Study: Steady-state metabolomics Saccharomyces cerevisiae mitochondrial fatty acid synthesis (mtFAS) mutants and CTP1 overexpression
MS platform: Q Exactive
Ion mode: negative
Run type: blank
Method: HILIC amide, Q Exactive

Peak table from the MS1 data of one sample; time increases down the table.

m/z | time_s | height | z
298.142 | 81 | 1.1e6 | -
288.100 | 81 | 1.1e6 | -
188.066 | 81 | 1.1e6 | -
319.106 | 81 | 1.1e6 | -
330.122 | 81 | 1.1e6 | -
346.153 | 81 | 1.1e6 | -
320.137 | 81 | 1.0e6 | -
297.110 | 81 | 1.0e6 | -
145.041 | 81 | 9.9e5 | -
312.121 | 81 | 9.8e5 | -
302.116 | 81 | 9.8e5 | -
198.086 | 81 | 9.8e5 | -
245.079 | 81 | 9.3e5 | -
259.131 | 81 | 9.1e5 | -
217.092 | 81 | 8.8e5 | -
171.055 | 81 | 8.8e5 | -
295.106 | 81 | 8.6e5 | -
117.046 | 81 | 3.4e6 | -
226.085 | 81 | 2.8e6 | -
235.074 | 81 | 2.6e6 | -
238.073 | 81 | 1.8e6 | -
238.110 | 81 | 1.6e6 | -
121.056 | 81 | 1.6e6 | -
307.106 | 81 | 1.4e6 | -
206.068 | 81 | 1.2e6 | -
248.094 | 81 | 1.1e6 | -
145.040 | 81 | 1.1e6 | -
106.036 | 82 | 1.5e6 | -
91.013 | 82 | 1.2e6 | -
120.033 | 82 | 1.0e6 | -
310.106 | 83 | 1.2e6 | -
213.053 | 83 | 1.1e6 | -
133.016 | 83 | 2.8e6 | -
103.018 | 83 | 1.9e6 | -
157.016 | 83 | 1.5e6 | -
80.002 | 83 | 1.3e6 | -
134.000 | 83 | 1.2e6 | -
184.027 | 83 | 1.2e6 | -
172.027 | 83 | 1.1e6 | -
144.032 | 83 | 1.1e6 | -
169.040 | 83 | 1.0e6 | -
93.013 | 83 | 9.9e5 | -
145.028 | 83 | 9.7e5 | -
212.069 | 83 | 9.1e5 | -
116.935 | 83 | 1.6e6 | -
283.264 | 83 | 1.1e6 | -
107.013 | 84 | 1.2e6 | -
106.045 | 84 | 3.8e6 | -
121.056 | 84 | 1.4e6 | -
122.040 | 84 | 1.0e6 | -
268.131 | 85 | 1.9e6 | -
322.142 | 85 | 1.2e6 | -
147.076 | 85 | 1.1e6 | -
294.147 | 85 | 9.7e5 | -
350.148 | 85 | 9.5e5 | -
162.894 | 85 | 8.9e5 | -
149.055 | 85 | 1.5e6 | -
118.045 | 85 | 9.3e5 | -
144.044 | 87 | 3.6e6 | -
110.044 | 87 | 1.9e6 | -
307.142 | 87 | 1.7e6 | -
192.089 | 87 | 1.2e6 | -
132.032 | 87 | 1.1e6 | -
144.021 | 87 | 3.2e6 | -
197.058 | 87 | 3.0e6 | -
119.037 | 87 | 2.5e6 | -
129.034 | 87 | 2.2e6 | -
106.037 | 87 | 1.6e6 | -
80.002 | 87 | 1.5e6 | -
175.026 | 87 | 1.5e6 | -
168.032 | 87 | 1.4e6 | -
147.040 | 87 | 1.4e6 | -
128.026 | 87 | 1.4e6 | -
142.016 | 87 | 1.2e6 | -
114.010 | 87 | 1.2e6 | -
163.026 | 87 | 1.2e6 | -
106.046 | 87 | 1.1e6 | -
101.000 | 87 | 1.1e6 | -
172.027 | 87 | 9.1e5 | -
118.005 | 87 | 3.3e6 | -
149.036 | 87 | 2.4e6 | -
323.137 | 87 | 2.1e6 | -
198.042 | 87 | 2.1e6 | -
254.080 | 87 | 2.0e6 | -
308.126 | 87 | 2.0e6 | -
331.142 | 87 | 1.7e6 | -
292.095 | 87 | 1.7e6 | -
251.069 | 87 | 1.6e6 | -
183.031 | 87 | 1.6e6 | -
283.095 | 87 | 1.4e6 | -
183.042 | 87 | 1.4e6 | -
98.036 | 87 | 1.3e6 | -
297.110 | 87 | 1.3e6 | -
330.122 | 87 | 1.3e6 | -
253.103 | 87 | 1.2e6 | -
243.089 | 87 | 1.2e6 | -
236.069 | 87 | 1.2e6 | -
214.085 | 87 | 1.2e6 | -
306.122 | 87 | 1.1e6 | -
220.063 | 87 | 1.1e6 | -
190.082 | 87 | 1.1e6 | -
192.042 | 87 | 1.1e6 | -
109.005 | 87 | 1.0e6 | -
93.021 | 87 | 9.8e5 | -
221.104 | 87 | 9.7e5 | -
333.121 | 87 | 9.6e5 | -
310.105 | 87 | 9.5e5 | -
248.069 | 87 | 9.0e5 | -
106.037 | 88 | 1.0e6 | -
217.084 | 88 | 1.6e6 | -
137.083 | 88 | 1.5e6 | -
346.153 | 88 | 1.2e6 | -
233.104 | 88 | 9.2e5 | -
324.121 | 89 | 1.0e6 | -
337.153 | 89 | 9.9e5 | -
319.106 | 89 | 9.0e5 | -
290.116 | 89 | 2.8e6 | -
277.120 | 89 | 1.5e6 | -
347.137 | 89 | 1.2e6 | -
294.147 | 89 | 1.2e6 | -
198.086 | 89 | 1.1e6 | -
293.116 | 89 | 1.0e6 | -
258.111 | 89 | 9.6e5 | -
322.142 | 89 | 9.6e5 | -
247.073 | 89 | 9.4e5 | -
334.153 | 89 | 9.3e5 | -
216.854 | 89 | 9.2e5 | -
227.057 | 89 | 9.1e5 | -
275.105 | 89 | 8.6e5 | -
119.049 | 90 | 2.1e6 | -
137.060 | 90 | 1.1e6 | -
178.074 | 90 | 1.1e6 | -
163.071 | 90 | 8.8e5 | -
121.060 | 90 | 2.5e6 | -
188.066 | 90 | 1.2e6 | -
105.034 | 90 | 1.1e6 | -
135.945 | 90 | 4.3e6 | -
124.015 | 90 | 3.4e6 | -
133.016 | 90 | 2.7e6 | -
119.045 | 90 | 2.5e6 | -
77.014 | 90 | 2.1e6 | -
130.029 | 90 | 2.1e6 | -
121.056 | 90 | 1.7e6 | -
142.016 | 90 | 1.6e6 | -
133.057 | 90 | 1.5e6 | -
120.044 | 90 | 1.4e6 | -
137.055 | 90 | 1.2e6 | -
160.076 | 90 | 1.1e6 | -
131.013 | 90 | 1.0e6 | -
160.015 | 90 | 8.8e5 | -
101.000 | 91 | 1.4e6 | -
96.060 | 91 | 1.0e6 | -
145.028 | 91 | 8.6e5 | -
109.005 | 91 | 1.2e6 | -
134.000 | 91 | 1.0e6 | -
145.040 | 91 | 9.7e5 | -
172.027 | 92 | 1.0e6 | -
109.942 | 92 | 8.9e5 | -
145.016 | 92 | 2.8e6 | -
102.010 | 92 | 2.3e6 | -
156.032 | 92 | 2.1e6 | -
137.941 | 92 | 2.0e6 | -
178.099 | 93 | 1.3e6 | -
106.030 | 93 | 9.0e5 | -
180.032 | 94 | 1.0e6 | -
111.057 | 94 | 9.0e5 | -
169.016 | 94 | 8.8e5 | -
128.013 | 94 | 1.2e6 | -
148.015 | 94 | 1.2e6 | -
296.126 | 94 | 2.6e6 | -
279.100 | 94 | 2.2e6 | -
281.127 | 94 | 1.8e6 | -
246.099 | 94 | 1.6e6 | -
323.137 | 94 | 1.5e6 | -
320.126 | 94 | 1.3e6 | -
203.105 | 94 | 1.2e6 | -
266.105 | 94 | 1.1e6 | -
331.142 | 94 | 1.1e6 | -
225.053 | 94 | 1.1e6 | -
204.078 | 94 | 1.1e6 | -
349.152 | 94 | 1.1e6 | -
234.078 | 94 | 1.0e6 | -
312.121 | 94 | 9.7e5 | -
256.132 | 94 | 9.4e5 | -
310.106 | 94 | 9.2e5 | -
278.079 | 94 | 8.8e5 | -
159.056 | 94 | 8.8e5 | -
168.032 | 94 | 1.4e6 | -
184.027 | 94 | 1.2e6 | -
148.088 | 95 | 1.0e6 | -
136.892 | 96 | 1.6e6 | -
217.073 | 97 | 2.1e6 | -
335.137 | 97 | 1.6e6 | -
295.106 | 97 | 1.1e6 | -
145.041 | 97 | 1.0e6 | -
134.047 | 97 | 1.0e6 | -
203.077 | 97 | 9.4e5 | -
161.055 | 97 | 9.3e5 | -
278.079 | 97 | 8.7e5 | -
310.142 | 97 | 1.2e6 | -
158.060 | 97 | 1.2e6 | -
80.002 | 97 | 1.1e6 | -
185.047 | 97 | 4.2e6 | -
215.105 | 97 | 3.3e6 | -
305.127 | 97 | 3.2e6 | -
279.111 | 97 | 2.9e6 | -
263.105 | 97 | 2.7e6 | -
151.052 | 97 | 2.4e6 | -
317.126 | 97 | 2.3e6 | -
175.099 | 97 | 2.2e6 | -
306.111 | 97 | 2.1e6 | -
332.137 | 97 | 2.1e6 | -
256.095 | 97 | 1.9e6 | -
148.071 | 97 | 1.9e6 | -
179.094 | 97 | 1.8e6 | -
186.086 | 97 | 1.8e6 | -
284.126 | 97 | 1.8e6 | -
321.121 | 97 | 1.7e6 | -
229.121 | 97 | 1.7e6 | -
238.092 | 97 | 1.6e6 | -
283.131 | 97 | 1.5e6 | -
133.057 | 97 | 1.4e6 | -
273.110 | 97 | 1.4e6 | -
334.153 | 97 | 1.3e6 | -
344.137 | 97 | 1.3e6 | -
197.066 | 97 | 1.3e6 | -
333.121 | 97 | 1.3e6 | -
205.109 | 97 | 1.2e6 | -
270.099 | 97 | 1.2e6 | -
106.049 | 97 | 1.2e6 | -
202.062 | 97 | 1.1e6 | -
288.100 | 97 | 1.1e6 | -
253.103 | 97 | 1.1e6 | -
90.035 | 97 | 1.0e6 | -
277.120 | 97 | 1.0e6 | -
234.078 | 97 | 9.9e5 | -
182.072 | 97 | 9.8e5 | -
178.082 | 97 | 9.7e5 | -
254.068 | 97 | 9.4e5 | -
324.121 | 97 | 9.2e5 | -
248.069 | 97 | 9.2e5 | -
141.067 | 97 | 9.1e5 | -
319.106 | 97 | 8.9e5 | -
212.069 | 97 | 8.8e5 | -
233.068 | 97 | 8.7e5 | -
137.047 | 98 | 1.8e6 | -
123.040 | 98 | 1.1e6 | -
151.063 | 98 | 2.8e6 | -
96.009 | 98 | 1.9e6 | -
96.060 | 98 | 9.5e5 | -
93.021 | 98 | 9.1e5 | -
101.000 | 98 | 1.5e6 | -
121.056 | 98 | 1.3e6 | -
124.016 | 99 | 3.1e6 | -
280.131 | 100 | 2.2e6 | -
193.073 | 100 | 1.7e6 | -
172.088 | 100 | 1.3e6 | -
304.131 | 100 | 1.2e6 | -
107.062 | 100 | 1.1e6 | -
310.142 | 100 | 1.0e6 | -
346.153 | 100 | 9.4e5 | -
127.052 | 101 | 1.2e6 | -
216.854 | 102 | 9.4e5 | -
94.005 | 103 | 2.1e6 | -
292.132 | 103 | 1.9e6 | -
173.058 | 103 | 1.9e6 | -
210.042 | 103 | 9.2e5 | -
307.142 | 104 | 1.5e6 | -
344.137 | 104 | 1.3e6 | -
212.069 | 104 | 1.0e6 | -
162.087 | 104 | 1.0e6 | -
124.015 | 104 | 2.4e6 | -
103.018 | 104 | 1.9e6 | -
133.016 | 104 | 1.6e6 | -
142.016 | 104 | 1.1e6 | -
80.002 | 104 | 1.0e6 | -
291.111 | 104 | 3.0e6 | -
293.127 | 104 | 2.8e6 | -
209.083 | 104 | 1.9e6 | -
133.057 | 104 | 1.5e6 | -
330.122 | 104 | 1.5e6 | -
318.122 | 104 | 1.4e6 | -
224.069 | 104 | 1.4e6 | -
174.031 | 104 | 1.4e6 | -
288.100 | 104 | 1.3e6 | -
236.069 | 104 | 1.3e6 | -
304.131 | 104 | 1.3e6 | -
180.032 | 104 | 1.3e6 | -
335.137 | 104 | 1.2e6 | -
281.127 | 104 | 1.2e6 | -
346.153 | 104 | 1.1e6 | -
312.121 | 104 | 1.1e6 | -
322.142 | 104 | 9.8e5 | -
234.100 | 104 | 9.6e5 | -
234.078 | 104 | 9.3e5 | -
212.077 | 104 | 9.0e5 | -
145.041 | 104 | 8.9e5 | -
147.044 | 104 | 8.6e5 | -
131.041 | 104 | 3.0e6 | -
236.094 | 104 | 2.3e6 | -
219.089 | 104 | 2.0e6 | -
216.053 | 104 | 1.6e6 | -
90.013 | 104 | 1.4e6 | -
192.089 | 104 | 1.1e6 | -
164.047 | 105 | 4.2e6 | -
104.026 | 105 | 4.0e6 | -
146.047 | 105 | 3.9e6 | -
165.078 | 105 | 3.7e6 | -
123.020 | 105 | 3.5e6 | -
186.042 | 105 | 3.2e6 | -
132.021 | 105 | 3.2e6 | -
198.042 | 105 | 2.6e6 | -
189.042 | 105 | 2.5e6 | -
120.061 | 105 | 2.2e6 | -
187.082 | 105 | 2.2e6 | -
165.042 | 105 | 1.9e6 | -
92.014 | 105 | 1.8e6 | -
201.097 | 105 | 1.4e6 | -
201.042 | 105 | 1.4e6 | -
152.083 | 105 | 1.3e6 | -
266.079 | 105 | 1.2e6 | -
132.032 | 105 | 1.1e6 | -
295.106 | 105 | 1.0e6 | -
247.074 | 105 | 1.0e6 | -
201.053 | 105 | 1.0e6 | -
95.029 | 105 | 9.5e5 | -
198.086 | 105 | 9.5e5 | -
311.137 | 105 | 9.4e5 | -
190.099 | 105 | 8.9e5 | -
101.000 | 105 | 1.1e6 | -
307.106 | 105 | 9.1e5 | -
321.121 | 105 | 1.9e6 | -
267.136 | 105 | 1.0e6 | -
91.013 | 105 | 8.8e5 | -
124.056 | 106 | 1.1e6 | -
151.099 | 107 | 3.6e6 | -
190.110 | 107 | 1.2e6 | -
169.040 | 107 | 9.4e5 | -
145.028 | 107 | 8.9e5 | -
283.264 | 107 | 1.3e6 | -
114.020 | 107 | 1.5e6 | -
245.079 | 107 | 9.8e5 | -
121.056 | 108 | 1.7e6 | -
101.000 | 108 | 1.0e6 | -
207.139 | 109 | 3.1e6 | -
312.121 | 109 | 8.9e5 | -
243.063 | 109 | 8.7e5 | -
138.031 | 109 | 2.4e6 | -
135.020 | 110 | 2.7e6 | -
134.040 | 110 | 1.6e6 | -
150.031 | 110 | 4.2e6 | -
81.046 | 110 | 4.2e6 | -
205.073 | 110 | 3.9e6 | -
238.085 | 110 | 3.7e6 | -
137.036 | 110 | 3.6e6 | -
212.058 | 110 | 3.5e6 | -
203.058 | 110 | 2.9e6 | -
176.058 | 110 | 2.9e6 | -
166.062 | 110 | 2.8e6 | -
162.031 | 110 | 2.7e6 | -
254.116 | 110 | 2.7e6 | -
241.121 | 110 | 2.6e6 | -
190.062 | 110 | 2.4e6 | -
211.134 | 110 | 2.4e6 | -
215.069 | 110 | 2.3e6 | -
179.058 | 110 | 2.2e6 | -
199.099 | 110 | 2.1e6 | -
218.068 | 110 | 2.0e6 | -
232.084 | 110 | 2.0e6 | -
277.095 | 110 | 1.8e6 | -
271.095 | 110 | 1.6e6 | -
242.068 | 110 | 1.5e6 | -
188.047 | 110 | 1.5e6 | -
228.053 | 110 | 1.4e6 | -
189.090 | 110 | 1.4e6 | -
317.127 | 110 | 1.4e6 | -
306.111 | 110 | 1.3e6 | -
304.132 | 110 | 1.3e6 | -
285.110 | 110 | 1.3e6 | -
283.095 | 110 | 1.3e6 | -
308.126 | 110 | 1.3e6 | -
164.058 | 110 | 1.3e6 | -
95.062 | 110 | 1.2e6 | -
257.079 | 110 | 1.2e6 | -
225.078 | 110 | 1.2e6 | -
162.042 | 110 | 1.2e6 | -
269.079 | 110 | 1.2e6 | -
174.050 | 110 | 1.2e6 | -
220.063 | 110 | 1.2e6 | -
220.084 | 110 | 1.1e6 | -
346.153 | 110 | 1.1e6 | -
203.069 | 110 | 1.1e6 | -
283.131 | 110 | 1.1e6 | -
310.142 | 110 | 1.1e6 | -
160.076 | 110 | 1.0e6 | -
180.042 | 110 | 1.0e6 | -
151.026 | 110 | 1.0e6 | -
203.105 | 110 | 1.0e6 | -
298.106 | 110 | 1.0e6 | -
255.063 | 110 | 9.7e5 | -
